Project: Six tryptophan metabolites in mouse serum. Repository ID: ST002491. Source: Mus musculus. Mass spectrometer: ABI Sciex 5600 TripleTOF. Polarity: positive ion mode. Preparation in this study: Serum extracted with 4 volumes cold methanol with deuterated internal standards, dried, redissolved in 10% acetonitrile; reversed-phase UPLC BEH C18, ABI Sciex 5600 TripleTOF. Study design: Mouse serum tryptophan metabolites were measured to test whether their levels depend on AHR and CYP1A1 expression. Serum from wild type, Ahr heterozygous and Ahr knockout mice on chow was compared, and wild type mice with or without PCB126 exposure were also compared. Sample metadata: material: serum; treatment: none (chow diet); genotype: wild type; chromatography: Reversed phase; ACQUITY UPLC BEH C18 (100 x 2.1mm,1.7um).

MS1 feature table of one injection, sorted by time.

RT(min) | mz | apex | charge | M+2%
12.65 | 619.288 | 3.2e2 | - | -
12.65 | 480.307 | 3.2e2 | - | -
12.65 | 447.276 | 3.1e2 | - | -
12.65 | 495.306 | 3.0e2 | - | -
12.65 | 605.298 | 2.9e2 | - | -
12.65 | 217.106 | 2.7e2 | - | -
12.69 | 411.236 | 1.0e3 | - | -
12.69 | 391.285 | 7.6e2 | - | -
12.69 | 491.303 | 7.1e2 | - | -
12.69 | 305.171 | 7.1e2 | - | -
12.69 | 251.163 | 5.5e2 | - | -
12.69 | 455.315 | 5.3e2 | - | -
12.69 | 415.321 | 5.3e2 | - | -
12.69 | 387.170 | 4.8e2 | - | -
12.69 | 375.214 | 4.4e2 | - | -
12.69 | 295.189 | 3.2e2 | - | -
12.74 | 335.221 | 9.2e2 | - | -
12.74 | 281.172 | 8.7e2 | - | -
12.74 | 567.332 | 7.9e2 | - | -
12.74 | 319.189 | 7.4e2 | - | -
12.74 | 481.279 | 2.9e2 | - | -
12.78 | 171.101 | 6.2e2 | - | -
12.78 | 223.169 | 5.4e2 | - | -
12.82 | 241.141 | 1.6e3 | - | -
12.86 | 540.365 | 1.1e3 | - | -
12.86 | 267.158 | 1.1e3 | - | -
12.86 | 905.481 | 9.3e2 | - | -
12.86 | 549.359 | 5.7e2 | - | -
12.86 | 473.325 | 5.6e2 | - | -
12.86 | 446.266 | 3.0e2 | - | -
12.91 | 586.356 | 1.2e3 | - | -
12.91 | 608.371 | 9.1e2 | - | -
12.91 | 593.382 | 8.9e2 | - | -
12.91 | 564.351 | 8.4e2 | - | -
12.91 | 652.403 | 6.5e2 | - | -
12.91 | 846.537 | 5.1e2 | - | -
12.91 | 674.411 | 4.5e2 | - | -
12.91 | 461.308 | 4.2e2 | - | -
12.91 | 469.328 | 3.6e2 | - | -
12.91 | 124.086 | 3.0e2 | - | -
